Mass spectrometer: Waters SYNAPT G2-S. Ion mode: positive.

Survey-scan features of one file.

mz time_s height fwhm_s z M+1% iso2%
364.120 141 3.2e3 7 - - -
314.159 141 3.1e3 13 - - -
815.647 141 3.0e3 4 - - -
202.068 141 3.0e3 9 - - -
380.093 141 2.7e3 9 - - -
829.663 141 2.4e3 6 - - -
363.092 141 2.3e3 4 - - -
376.223 141 2.2e3 7 - - -
321.252 141 2.2e3 10 - - -
162.112 141 2.2e3 6 - - -
359.124 141 2.1e3 6 - - -
231.112 141 2.0e3 7 - - -
300.143 141 2.0e3 8 - - -
735.514 141 1.9e3 5 - - -
188.128 141 1.9e3 14 - - -
1013.671 141 1.8e3 6 - - -
275.102 141 1.8e3 4 - - -
188.092 141 1.8e3 5 - - -
403.156 141 1.8e3 4 - - -
217.106 141 1.6e3 5 - - -
365.276 141 1.6e3 6 - - -
165.102 141 1.6e3 6 - - -
827.703 141 1.6e3 6 - - -
333.252 141 1.5e3 8 - - -
190.107 141 1.4e3 4 - - -
625.334 141 1.2e3 6 - - -
284.148 141 1.2e3 7 - - -
262.091 142 8.8e3 5 - - -
269.073 142 4.3e3 4 - - -
843.676 142 3.1e3 6 - - -
304.099 142 2.9e3 5 - - -
841.661 142 2.8e3 6 - - -
164.092 142 2.5e3 7 - - -
393.117 142 2.2e3 7 - - -
855.679 142 2.1e3 6 - - -
126.055 142 1.9e3 4 - - -
385.147 142 1.5e3 5 - - -
187.123 144 1.6e3 7 - - -
737.500 145 6.6e2 4 - - -
152.057 146 1.4e3 15 - - -
124.076 147 3.4e3 3 - - -
386.145 147 2.9e3 14 - - -
151.087 148 3.7e3 6 - - -
138.331 148 3.4e3 6 - - -
1117.333 148 3.2e3 3 - - -
507.207 148 3.0e3 3 - - -
138.365 148 1.9e3 5 - - -
343.331 148 1.7e3 5 - - -
138.314 148 1.6e3 10 - - -
138.322 148 1.1e3 7 - - -
180.102 149 7.0e3 4 - - -
808.274 149 6.2e3 5 - - -
806.262 149 6.1e3 4 - - -
346.221 149 5.0e3 5 - - -
114.092 149 4.8e3 4 - - -
162.113 149 2.6e3 6 - - -
174.112 149 8.2e2 6 - - -
368.135 149 8.2e2 8 - - -
462.232 150 9.0e3 6 - - -
329.206 150 5.7e3 4 - - -
110.060 150 5.3e3 6 - - -
245.149 150 3.3e3 6 - - -
263.073 150 3.3e3 13 - - -
694.630 150 2.0e3 9 - - -
345.347 150 1.8e3 4 - - -
224.128 150 1.4e3 4 - - -
425.085 150 1.2e3 7 - - -
659.339 150 1.1e3 7 - - -
571.164 150 9.1e2 5 - - -
413.083 151 6.0e3 9 1 14 -
247.069 151 5.7e3 4 - - -
314.196 151 5.6e3 4 - - -
190.050 151 5.3e3 6 - - -
342.238 151 3.8e3 6 - - -
428.372 151 3.7e3 8 - - -
653.326 151 3.6e3 5 1 34 -
318.191 151 3.2e3 6 - - -
288.144 151 3.1e3 5 - - -
225.086 151 2.9e3 5 - - -
166.050 151 2.5e3 6 - - -
210.112 151 2.4e3 4 - - -
177.066 151 2.4e3 6 - - -
136.040 151 2.1e3 7 - - -
252.109 151 2.1e3 12 - - -
221.063 151 2.0e3 9 - - -
343.063 151 1.9e3 7 - - -
354.238 151 1.7e3 5 - - -
412.086 151 1.6e3 7 - - -
324.191 151 1.5e3 6 - - -
212.115 151 1.5e3 5 - - -
229.492 151 1.4e3 4 - - -
120.045 151 1.3e3 5 - - -
721.487 151 1.3e3 10 - - -
403.187 151 1.3e3 6 - - -
134.060 151 1.3e3 5 - - -
229.538 151 1.2e3 5 - - -
229.591 151 1.2e3 6 - - -
180.066 151 1.2e3 4 - - -
587.135 151 1.0e3 7 - - -
881.601 151 9.3e2 8 - - -
359.036 151 9.0e2 4 - - -
837.569 151 8.8e2 9 - - -
309.141 151 8.5e2 7 - - -
416.373 151 8.5e2 13 - - -
220.118 151 8.4e2 4 - - -
897.454 151 7.5e2 16 - - -
332.134 151 6.8e2 6 - - -
374.325 151 6.6e2 6 - - -
161.071 152 8.4e3 4 - - -
852.206 152 7.0e3 4 - - -
428.060 152 5.7e3 7 - - -
313.058 152 4.1e3 4 - - -
675.308 152 3.7e3 4 - - -
269.070 152 3.5e3 5 - - -
164.128 152 3.4e3 5 - - -
341.168 152 3.2e3 4 - - -
229.616 152 3.1e3 5 - - -
229.642 152 2.3e3 4 - - -
666.601 152 2.1e3 8 - - -
134.019 152 2.1e3 4 - - -
435.056 152 2.1e3 5 - - -
229.514 152 2.0e3 4 - - -
187.079 152 2.0e3 6 - - -
844.684 152 1.2e3 25 - - -
444.034 153 9.0e3 5 - - -
332.253 153 3.7e3 4 - - -
691.282 153 3.2e3 5 - - -
285.024 153 3.0e3 3 - - -
243.170 153 1.8e3 6 - - -
1014.670 153 1.4e3 15 - - -
793.536 153 1.1e3 19 - - -
799.617 153 9.0e2 9 - - -
737.362 153 8.6e2 5 - - -
765.506 153 8.5e2 18 - - -
802.636 153 8.4e2 7 - - -
284.063 154 1.7e3 10 - - -
817.664 154 1.6e3 8 - - -
403.108 154 1.3e3 6 - - -
1101.723 154 1.1e3 20 - - -
667.195 154 1.0e3 5 - - -
583.250 154 1.0e3 11 - - -
867.680 154 9.2e2 9 - - -
839.651 154 8.7e2 8 - - -
781.389 154 8.6e2 16 - - -
828.658 154 8.2e2 5 - - -
846.699 154 6.6e2 8 - - -
581.234 155 3.5e3 4 - - -
219.026 155 2.8e3 8 - - -
380.193 155 1.9e3 7 - - -
332.894 156 4.6e3 4 - - -
297.003 156 3.5e3 4 - - -
309.057 156 3.3e3 6 - - -
442.086 156 3.0e3 4 - - -
521.048 156 1.5e3 5 - - -
1001.517 156 8.5e2 16 - - -
338.954 157 2.0e3 8 - - -
498.945 157 1.6e3 5 - - -
409.183 157 1.3e3 13 - - -
529.153 157 1.0e3 9 - - -
1145.748 157 1.0e3 21 - - -
294.025 157 8.7e2 4 - - -
641.052 158 7.0e3 14 1 30 29
479.000 158 4.8e3 14 - - -
200.068 158 4.2e3 12 - - -
705.298 158 3.9e3 4 - - -
112.896 158 2.5e3 15 - - -
480.999 158 1.2e3 12 - - -
114.894 158 1.2e3 13 - - -
497.234 158 1.2e3 20 - - -
881.591 158 1.1e3 13 - - -
825.414 158 8.2e2 19 - - -
453.020 159 3.6e3 7 - - -
212.068 159 2.2e3 9 - - -
543.169 159 1.8e3 9 - - -
186.053 159 1.7e3 9 - - -
459.054 159 1.4e3 9 - - -
265.011 159 1.4e3 7 - - -
925.619 159 1.3e3 20 - - -
426.111 159 1.2e3 15 - - -
541.260 159 1.0e3 21 - - -
629.312 159 9.2e2 12 - - -
459.107 159 8.9e2 6 - - -
441.102 159 8.6e2 7 - - -
749.510 159 7.4e2 9 - - -
1058.701 159 6.9e2 6 - - -
437.048 160 2.9e3 7 - - -
302.090 160 2.4e3 7 - - -
324.083 160 1.7e3 8 - - -
403.182 160 1.6e3 7 - - -
377.108 160 1.5e3 5 - - -
300.120 160 1.4e3 7 - - -
453.208 160 1.4e3 18 - - -
913.467 160 1.3e3 51 - - -
499.152 160 9.6e2 7 - - -
1045.547 160 8.9e2 11 - - -
457.270 160 8.9e2 12 - - -
438.200 160 7.8e2 7 - - -
604.215 160 7.5e2 6 - - -
300.998 161 8.4e3 7 - - -
918.273 161 5.7e3 7 1 53 -
283.972 161 5.3e3 7 - - -
262.165 161 4.7e3 5 - - -
285.024 161 4.2e3 6 - - -
527.197 161 3.5e3 6 - - -
180.042 161 3.3e3 5 - - -
435.056 161 3.1e3 11 - - -
225.087 161 3.1e3 6 - - -
385.173 161 3.0e3 7 - - -
110.060 161 2.8e3 6 - - -
218.139 161 2.6e3 6 - - -
316.011 161 2.4e3 6 - - -
357.141 161 2.0e3 10 - - -
354.153 161 1.9e3 4 - - -
249.036 161 1.7e3 4 - - -
513.180 161 1.6e3 6 - - -
466.250 161 1.4e3 5 - - -
385.194 161 1.4e3 6 - - -
957.493 161 1.2e3 19 - - -
401.167 161 1.2e3 6 - - -
341.167 161 1.1e3 5 - - -
475.019 161 1.0e3 7 - - -
753.471 161 7.8e2 7 - - -
428.213 161 7.7e2 10 - - -
425.128 161 7.4e2 5 - - -
934.248 161 7.1e2 6 - - -
470.224 162 9.1e3 8 - - -
195.113 162 9.0e3 4 - - -
691.283 162 8.8e3 5 1 38 19
454.251 162 7.4e3 6 1 25 -
365.024 162 6.9e3 5 - - -
190.050 162 4.4e3 6 - - -
653.327 162 4.3e3 5 - - -
675.309 162 3.6e3 6 - - -
407.237 162 2.2e3 5 - - -
184.009 162 1.9e3 10 - - -
482.225 162 1.8e3 7 - - -
185.004 162 1.8e3 9 - - -
318.009 162 1.4e3 6 - - -
673.338 162 1.3e3 13 - - -
365.156 162 9.3e2 11 - - -
109.029 162 7.2e2 14 - - -
489.219 164 5.7e3 6 - - -
473.246 164 3.2e3 5 - - -
768.245 164 2.5e3 6 - - -
230.248 164 2.3e3 6 - - -
603.215 164 2.3e3 8 - - -
410.225 164 1.3e3 6 - - -
161.029 164 1.1e3 14 - - -
809.405 164 9.7e2 6 - - -
1189.775 164 9.5e2 22 - - -
693.339 164 8.9e2 13 - - -
332.967 164 7.7e2 14 - - -
444.034 165 6.1e3 10 - - -
495.256 165 6.0e3 6 1 26 -
1097.233 165 5.6e3 11 - - -
191.039 165 3.3e3 10 - - -
475.247 165 2.8e3 4 - - -
365.068 165 2.4e3 7 - - -
378.982 165 2.3e3 5 - - -
507.256 165 2.2e3 5 - - -
164.128 165 2.2e3 22 - - -
473.020 165 2.0e3 8 - - -
406.079 165 1.7e3 8 - - -
1099.236 165 1.6e3 14 - - -
855.680 165 1.5e3 26 - - -
629.228 165 1.5e3 7 - - -
380.095 165 1.3e3 10 - - -
339.060 165 1.3e3 7 - - -
143.019 165 1.2e3 15 - - -
437.313 165 1.1e3 14 - - -
492.085 165 1.1e3 8 - - -
853.431 165 1.0e3 12 - - -
324.988 165 1.0e3 5 - - -
124.024 165 9.1e2 9 - - -
170.034 165 8.8e2 8 - - -
585.354 165 8.6e2 15 - - -
410.284 165 8.1e2 9 - - -
677.463 165 7.9e2 14 - - -
242.090 166 6.5e3 3 - - -
381.250 166 6.4e3 7 1 21 -
237.987 166 5.6e3 3 - - -
162.076 166 5.5e3 17 - - -
257.993 166 5.3e3 3 - - -
144.066 166 4.5e3 17 - - -
306.154 166 2.7e3 3 - - -
375.097 166 2.6e3 6 - - -
186.076 166 2.5e3 28 - - -
158.997 166 2.4e3 17 - - -
841.664 166 2.3e3 7 - - -
428.060 166 2.1e3 16 - - -
579.151 166 2.0e3 13 - - -
136.076 166 1.9e3 7 - - -
817.661 166 1.9e3 20 - - -
290.075 166 1.8e3 7 - - -
189.076 166 1.6e3 7 - - -
187.079 166 1.4e3 8 - - -
142.035 166 1.3e3 9 - - -
607.230 166 1.3e3 14 - - -
845.694 166 1.3e3 9 - - -
775.616 166 1.2e3 18 - - -
871.706 166 1.1e3 15 - - -
773.601 166 1.0e3 20 - - -
177.007 166 9.0e2 15 - - -
126.055 166 9.0e2 18 - - -
943.699 166 8.4e2 13 - - -
288.014 167 7.1e3 3 - - -
625.080 167 4.9e3 12 - - -
346.065 167 3.9e3 4 - - -
350.204 167 1.7e3 4 - - -
201.004 168 9.5e3 6 - - -
205.068 168 8.0e3 5 - - -
413.083 168 6.1e3 6 - - -
432.171 168 3.9e3 3 - - -
216.977 168 3.7e3 4 - - -
962.300 168 3.1e3 4 - - -
123.056 168 2.4e3 6 - - -
259.103 168 2.2e3 5 - - -
412.087 168 2.2e3 5 - - -
393.308 168 1.5e3 7 - - -
192.063 168 1.5e3 5 - - -
203.472 168 1.4e3 5 - - -
799.675 168 9.2e2 4 - - -
609.105 169 7.9e3 5 1 23 -
104.993 169 7.8e3 4 - - -
517.271 169 6.2e3 3 - - -
365.104 169 6.2e3 5 - - -
184.095 169 5.9e3 4 - - -
417.126 169 5.9e3 4 - - -
202.068 169 5.4e3 6 - - -
470.138 169 5.0e3 5 - - -
233.063 169 4.5e3 7 - - -
275.075 169 3.7e3 5 - - -
451.025 169 3.7e3 4 - - -
323.094 169 3.6e3 4 - - -
447.053 169 3.6e3 5 1 30 -
207.024 169 3.0e3 4 - - -
498.276 169 2.8e3 5 - - -
405.098 169 2.4e3 4 - - -
1081.258 169 2.2e3 7 1 71 -
195.024 169 1.7e3 4 - - -
222.998 169 1.6e3 4 - - -
443.136 169 1.3e3 4 - - -
160.036 169 9.0e2 4 - - -
201.934 170 8.5e3 4 - - -
333.056 170 6.5e3 5 - - -
208.038 170 6.5e3 5 - - -
185.960 170 6.0e3 3 - - -
433.101 170 4.6e3 4 1 41 -
332.037 170 4.1e3 3 - - -
143.032 170 3.3e3 6 - - -
224.012 170 3.2e3 6 - - -
334.198 170 3.1e3 5 - - -
365.276 170 3.1e3 8 1 28 -
221.063 170 2.7e3 5 - - -
140.069 170 2.1e3 10 - - -
165.100 170 2.0e3 4 - - -
675.330 170 1.6e3 4 - - -
313.100 170 1.5e3 4 - - -
477.201 170 1.5e3 7 - - -
265.056 170 1.3e3 4 - - -
431.127 170 7.3e2 7 - - -
321.201 171 9.4e3 4 - - -
370.050 171 3.1e3 5 - - -
239.986 171 2.8e3 4 - - -
333.018 171 2.7e3 5 - - -
463.025 171 2.7e3 4 - - -
605.231 171 2.4e3 6 - - -
391.101 171 2.0e3 14 - - -
563.179 171 1.9e3 7 - - -
327.116 171 1.7e3 7 - - -
237.121 171 1.5e3 8 - - -
587.242 171 1.4e3 4 - - -
421.071 171 1.3e3 9 - - -
570.594 171 8.6e2 27 - - -
279.042 172 8.9e3 15 - - -
277.089 172 8.7e3 9 - - -
386.024 172 7.4e3 4 - - -
460.990 172 7.3e3 4 - - -
343.089 172 3.7e3 6 - - -
219.018 172 2.9e3 17 - - -
240.063 172 2.6e3 4 - - -
475.153 172 1.7e3 12 - - -
356.076 172 1.6e3 4 - - -
291.051 172 1.6e3 9 - - -
441.110 172 1.6e3 6 - - -
499.106 172 1.5e3 11 - - -
390.136 172 1.1e3 6 - - -
430.159 172 1.0e3 10 - - -
1014.681 172 1.0e3 8 - - -
985.707 172 1.0e3 21 - - -
799.616 172 1.0e3 7 - - -
381.250 173 7.3e3 8 1 22 -
445.031 173 6.5e3 4 - - -
156.042 173 6.2e3 6 - - -
347.034 173 6.2e3 6 - - -
495.256 173 5.6e3 6 - - -
350.172 173 5.3e3 5 - - -
409.281 173 4.1e3 8 - - -
329.074 173 3.8e3 5 - - -
274.105 173 3.3e3 4 - - -
